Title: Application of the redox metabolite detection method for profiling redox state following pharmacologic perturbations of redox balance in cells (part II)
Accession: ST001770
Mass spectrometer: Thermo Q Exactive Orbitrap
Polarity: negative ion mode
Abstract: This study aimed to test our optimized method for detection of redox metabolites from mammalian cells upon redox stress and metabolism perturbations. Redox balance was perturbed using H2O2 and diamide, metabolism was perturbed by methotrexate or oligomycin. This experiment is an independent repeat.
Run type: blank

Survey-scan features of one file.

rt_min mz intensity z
1.25 166.054 1.4e6 -
1.25 138.943 8.6e4 -
1.25 195.906 7.4e4 -
1.25 117.020 6.5e4 -
1.29 113.036 3.7e4 -
1.33 178.903 1.1e5 -
1.33 244.875 6.8e4 -
1.36 130.041 5.1e4 -
1.36 156.943 4.6e4 -
1.40 94.981 1.4e6 -
1.40 166.054 1.4e6 -
1.40 143.108 8.0e5 -
1.40 91.022 5.3e5 -
1.40 128.035 3.8e5 -
1.58 145.051 4.4e4 -
1.58 105.960 4.3e4 -
1.58 130.087 4.1e4 -
1.58 244.986 3.9e4 -
1.62 94.981 1.3e6 -
1.65 313.079 1.1e5 -
1.69 137.941 1.5e6 -
1.69 91.022 5.9e5 -
1.69 90.010 4.5e4 -
1.69 371.067 4.4e4 1
1.72 81.046 6.8e5 -
1.72 298.943 4.2e5 1
1.76 369.981 8.7e5 1
1.76 221.155 5.2e4 -
1.76 298.130 5.2e4 -
1.76 269.212 3.9e4 -
1.76 248.080 3.9e4 -
1.80 223.029 1.3e5 -
1.80 225.150 7.9e4 -
1.80 137.025 4.3e4 -
1.80 184.968 3.8e4 -
1.83 94.981 1.5e6 -
1.83 199.171 7.8e5 1
1.83 239.060 3.1e5 -
1.83 213.186 1.5e5 -
1.83 239.129 6.5e4 -
1.83 274.003 5.7e4 -
1.83 240.059 4.7e4 -
1.83 257.140 3.9e4 -
1.85 241.145 3.4e5 1
1.87 269.140 2.1e5 1
1.87 185.155 2.0e5 -
1.87 197.155 1.7e5 -
1.87 267.160 1.1e5 1
1.87 211.134 4.4e4 -
1.87 309.172 3.8e4 -
1.91 171.139 1.1e6 1
1.91 115.076 3.8e5 -
1.91 253.145 2.8e5 1
1.91 209.155 9.5e4 -
1.91 138.941 8.7e4 -
1.94 157.124 1.5e7 1
1.94 191.108 4.8e4 -
1.94 130.087 4.5e4 -
1.98 116.929 1.7e6 -
1.98 165.041 1.1e6 1
1.98 81.046 7.5e5 -
1.98 91.022 6.4e5 -
1.98 166.041 1.0e5 -
1.98 149.010 7.7e4 -
1.98 185.118 7.3e4 -
1.98 199.134 5.9e4 -
1.98 396.867 4.0e4 -
2.02 143.108 1.9e6 1
2.02 173.118 3.3e5 1
2.02 156.921 4.2e4 -
2.02 146.025 3.8e4 -
2.02 206.163 3.7e4 -
2.05 73.029 5.7e5 -
2.09 177.092 1.9e5 -
2.12 146.966 1.3e5 -
2.12 225.008 6.3e4 -
2.12 138.944 4.9e4 -
2.12 90.010 3.9e4 -
2.16 129.092 7.9e5 1
2.16 159.103 5.2e4 -
2.16 145.124 4.7e4 -
2.16 199.098 4.1e4 -
2.20 163.077 6.4e4 -
2.20 168.030 5.0e4 -
2.20 172.106 4.7e4 -
2.20 220.936 4.5e4 -
2.20 145.087 3.9e4 -
2.23 115.076 6.8e5 1
2.23 183.103 7.0e4 -
2.25 309.102 4.7e4 -
2.31 156.943 7.4e4 -
2.34 141.092 4.6e4 -
2.42 94.981 1.3e6 -
2.42 169.087 5.2e4 -
2.42 155.072 4.7e4 -
2.52 138.941 7.7e4 -
2.52 157.051 5.4e4 -
2.56 166.054 1.6e6 -
2.56 89.024 2.0e5 -
2.56 172.106 4.0e4 -
2.56 105.989 3.9e4 -
2.56 115.004 3.9e4 -
2.60 91.022 2.2e6 1
2.60 74.991 1.9e5 -
2.60 92.022 1.1e5 -
2.60 156.943 4.8e4 -
2.60 193.087 4.1e4 -
2.63 93.001 4.6e4 -
2.67 198.954 5.0e4 -
2.67 187.062 4.5e4 -
2.71 118.005 2.5e5 -
2.71 426.969 5.6e4 -
2.71 105.960 5.0e4 -
2.71 135.045 4.9e4 -
2.74 128.035 3.5e5 -
2.78 131.071 3.7e4 -
2.82 94.981 1.6e6 -
2.82 81.046 6.9e5 -
2.82 135.971 2.9e5 -
2.82 74.994 5.5e4 -
2.85 156.943 5.6e4 -
2.85 145.051 4.8e4 -
2.93 166.054 1.6e6 -
2.96 91.022 6.6e5 -
2.96 73.029 5.1e5 -
2.96 115.076 4.4e5 -
2.96 122.033 5.9e4 -
2.96 170.082 4.3e4 -
3.00 198.954 4.7e4 -
3.18 91.022 5.9e5 -
3.36 125.900 4.8e4 -
3.40 169.000 4.9e4 -
3.40 258.921 4.5e4 -
3.47 121.030 3.4e5 -
3.47 125.900 5.0e4 -
3.51 115.076 3.7e5 -
3.58 128.035 3.8e5 -
3.62 72.993 4.0e4 -
3.65 111.938 4.0e4 -
3.73 115.076 4.0e5 -
3.73 298.914 4.1e4 -
3.76 81.046 6.4e5 -
3.76 156.943 6.0e4 -
3.76 117.056 5.1e4 -
3.80 116.929 5.0e5 -
3.80 138.941 6.1e4 -
3.80 220.936 3.9e4 -
3.84 166.054 1.6e6 -
3.84 114.936 9.7e4 -
3.87 115.076 3.9e5 -
3.87 125.900 5.7e4 -
3.87 82.049 3.8e4 -
3.98 81.046 7.0e5 -
3.98 73.030 5.0e5 1
3.98 416.948 4.8e4 -
3.98 225.186 3.7e4 -
4.00 257.982 2.7e5 -
4.02 306.986 6.0e4 -
4.05 394.966 7.7e5 1
4.05 80.965 1.8e5 -
4.05 187.062 4.2e4 -
4.09 94.981 1.7e6 -
4.09 91.022 6.0e5 -
4.09 121.030 3.7e5 -
4.09 118.005 2.2e5 -
4.09 125.900 4.7e4 -
4.09 170.082 3.9e4 -
4.13 166.054 1.7e6 -
4.13 131.037 9.7e4 -
4.16 143.108 9.3e5 -
4.24 115.076 4.0e5 -
4.27 81.046 6.4e5 -
4.31 199.098 4.0e4 -
4.31 125.900 4.0e4 -
4.42 162.960 1.6e5 -
4.42 125.900 5.1e4 -
4.46 114.936 1.0e5 -
4.49 166.054 1.8e6 -
4.49 91.022 5.9e5 -
4.49 156.943 7.1e4 -
4.53 132.930 5.3e4 -
4.53 183.103 4.4e4 -
4.56 360.889 3.9e4 -
4.56 93.001 3.8e4 -
4.60 91.022 5.8e5 -
4.60 135.971 3.9e5 -
4.60 125.900 5.9e4 -
4.64 128.997 3.0e5 -
4.67 169.087 4.8e4 -
4.71 94.981 1.7e6 -
4.75 73.029 4.7e5 -
4.78 131.037 7.9e4 -
4.78 156.943 7.3e4 -
4.82 173.118 3.7e4 -
4.86 100.986 3.5e5 -
4.86 114.936 9.7e4 -
4.89 91.022 5.8e5 1
4.89 248.973 7.7e4 -
4.93 166.054 1.7e6 -
4.93 137.941 7.2e5 1
4.93 115.076 3.8e5 -
4.97 320.896 4.5e4 -
5.00 172.106 3.9e4 -
5.07 125.900 6.0e4 -
5.11 166.054 1.7e6 -
5.15 137.941 6.7e5 -
5.15 114.936 9.2e4 -
5.15 250.037 4.8e4 -
5.22 204.913 1.1e5 -
5.26 228.932 4.5e5 1
5.26 100.986 3.6e5 -
5.29 166.054 1.7e6 -
5.29 89.024 2.4e5 -
5.31 417.976 6.0e4 -
5.33 206.950 1.4e5 -
5.33 114.936 8.7e4 -
5.33 125.900 4.7e4 -
5.33 170.102 4.1e4 -
5.37 272.019 7.9e4 -
5.48 137.941 5.6e5 -
5.55 73.030 5.6e5 -
5.55 115.077 3.8e5 -
5.55 128.997 2.9e5 -
5.55 125.900 6.3e4 -
5.62 91.022 5.8e5 -
5.62 121.030 3.9e5 -
5.66 166.054 1.7e6 -
5.66 135.945 1.5e6 -
5.69 156.943 1.0e5 -
5.73 114.936 9.5e4 -
5.73 355.188 6.4e4 -
5.73 125.900 4.5e4 -
5.77 146.966 3.6e5 -
5.84 91.022 6.4e5 -
5.84 312.915 4.4e4 -
5.91 166.054 1.7e6 -
5.91 143.108 7.4e5 -
5.91 73.030 5.9e5 1
5.91 105.936 6.7e4 -
5.91 350.871 4.0e4 -
5.95 115.076 3.5e5 -
5.95 312.011 1.5e5 -
5.95 244.906 7.3e4 -
5.95 125.900 5.9e4 -
6.06 115.076 3.7e5 -
6.06 294.904 2.0e5 -
6.06 156.943 9.9e4 -
6.09 121.030 5.0e5 -
6.09 128.997 2.8e5 -
6.24 166.054 1.8e6 -
6.24 94.981 1.5e6 -
6.24 137.941 4.7e5 -
6.24 128.035 3.8e5 -
6.24 156.943 1.2e5 -
6.24 140.978 1.2e5 -
6.24 91.040 4.0e4 -
6.28 114.936 1.0e5 -
6.28 125.900 7.5e4 -
6.31 116.960 4.5e4 -
6.31 131.036 4.3e4 -
6.31 199.098 3.8e4 -
6.35 91.022 6.3e5 -
6.35 115.076 3.6e5 -
6.35 128.997 2.7e5 -
6.39 377.984 9.6e4 -
6.39 125.900 4.2e4 -
6.42 169.087 4.4e4 -
6.46 166.054 1.7e6 -
6.46 334.897 1.4e5 -
6.50 143.108 7.7e5 -
6.50 290.029 8.3e4 -
6.53 91.022 6.0e5 -
6.53 125.900 6.7e4 -
6.57 440.861 3.7e4 -
6.61 310.878 5.6e4 -
6.64 121.030 6.5e5 -
6.68 182.964 4.1e5 -
6.68 184.961 1.3e5 -
6.75 171.066 1.3e5 -
6.75 125.900 6.6e4 -
6.79 135.945 8.5e5 -
6.82 121.030 6.8e5 -
6.93 91.022 5.4e5 -
6.93 123.902 2.4e5 -
6.93 114.936 8.9e4 -
6.93 131.036 4.1e4 -
6.97 135.971 3.2e5 -
6.97 169.087 4.7e4 -
7.01 96.977 5.7e4 -
7.01 268.925 4.0e4 -
7.12 400.869 9.1e4 -
7.15 156.943 1.7e5 -
7.19 128.035 3.4e5 -
7.19 114.936 7.7e4 -
7.23 166.054 1.6e6 -
7.23 135.971 2.8e5 -
7.23 162.960 1.7e5 -
7.26 143.108 7.0e5 -
7.26 115.076 3.5e5 -
7.30 91.022 6.1e5 -
7.30 125.900 7.6e4 -
7.37 140.966 1.5e5 -
7.41 128.997 2.7e5 -
7.44 135.971 2.5e5 -
7.44 90.971 2.2e5 -
7.44 221.118 4.6e4 -
7.52 290.017 3.9e4 -
7.55 125.900 4.6e4 -
7.59 114.936 8.7e4 -
7.63 330.010 3.8e4 -
7.63 305.994 3.8e4 -
7.70 125.900 5.7e4 -
7.74 173.082 3.8e4 -
7.77 96.977 5.6e4 -
7.77 159.066 4.2e4 -
7.81 122.968 3.5e5 -
7.81 115.076 3.3e5 -
7.84 91.022 5.4e5 -
7.84 114.936 6.5e4 -
7.88 125.900 8.3e4 -
8.03 103.999 8.8e4 -
8.06 96.977 5.4e4 -
8.06 247.912 4.0e4 -
8.10 288.887 5.9e4 -
8.10 198.955 3.9e4 -
8.14 115.076 3.5e5 -
8.17 135.030 2.2e5 -
8.21 135.945 4.5e5 -
8.21 137.987 6.1e4 -
8.21 114.936 5.0e4 -
8.25 166.054 1.3e6 -
8.25 115.076 3.5e5 -
8.25 125.900 6.1e4 -
8.28 122.968 3.3e5 -
8.28 96.977 4.5e4 -
8.32 140.966 1.9e5 -
8.32 328.169 3.7e4 -
8.35 352.895 8.8e4 -
8.35 268.071 4.6e4 -
8.35 113.024 3.8e4 -
8.39 132.868 7.2e4 -
8.39 125.900 5.1e4 -
8.39 134.865 3.9e4 -
8.43 94.981 1.4e6 -
8.50 135.971 2.2e5 -
8.50 125.900 5.8e4 -
8.54 91.022 5.6e5 -
8.54 90.971 2.7e5 -
8.54 394.851 6.6e4 -
8.57 94.981 1.5e6 -
8.57 135.945 4.3e5 -
8.57 328.880 1.1e5 -
8.57 151.040 9.0e4 -
8.57 165.012 4.3e4 -
8.57 131.035 3.8e4 -
8.61 170.028 4.0e4 -
8.65 90.971 2.9e5 -
8.65 418.867 5.4e4 -
8.68 73.030 5.4e5 1
8.68 128.997 3.0e5 -
8.72 102.056 1.2e5 -
8.72 125.900 4.9e4 -
8.72 165.026 4.3e4 -
8.76 167.023 6.1e4 -
8.76 226.994 4.7e4 -
8.76 300.894 4.4e4 -
8.79 166.054 1.0e6 -
8.79 434.843 4.5e4 -
8.79 169.087 4.2e4 -
8.83 165.026 4.9e4 -
8.83 125.900 4.7e4 -
8.86 165.012 4.2e4 -
8.90 128.035 3.1e5 -
8.97 96.977 3.9e4 -
9.01 166.054 9.4e5 -
9.01 91.022 5.6e5 -
9.08 165.027 5.8e4 -
9.08 96.977 5.3e4 -
9.08 125.900 5.3e4 -
9.08 114.936 4.4e4 -
9.12 166.054 8.9e5 -
9.12 224.948 3.9e4 -
9.16 94.981 1.6e6 -
9.16 247.912 4.7e4 -
9.19 378.874 4.0e4 -
9.27 90.971 3.4e5 -
9.27 81.046 1.5e5 -
9.30 91.022 5.4e5 -
9.30 256.911 3.8e4 -
9.34 172.958 4.8e5 -
9.34 122.968 3.1e5 -
9.34 134.961 4.9e4 -
9.34 328.926 4.9e4 -
9.37 94.981 2.3e6 -
9.37 128.997 2.7e5 -
9.37 154.948 1.4e5 -
9.37 115.004 4.7e4 -
9.41 96.977 7.6e4 -
9.41 173.958 5.1e4 -
9.41 232.925 5.1e4 -
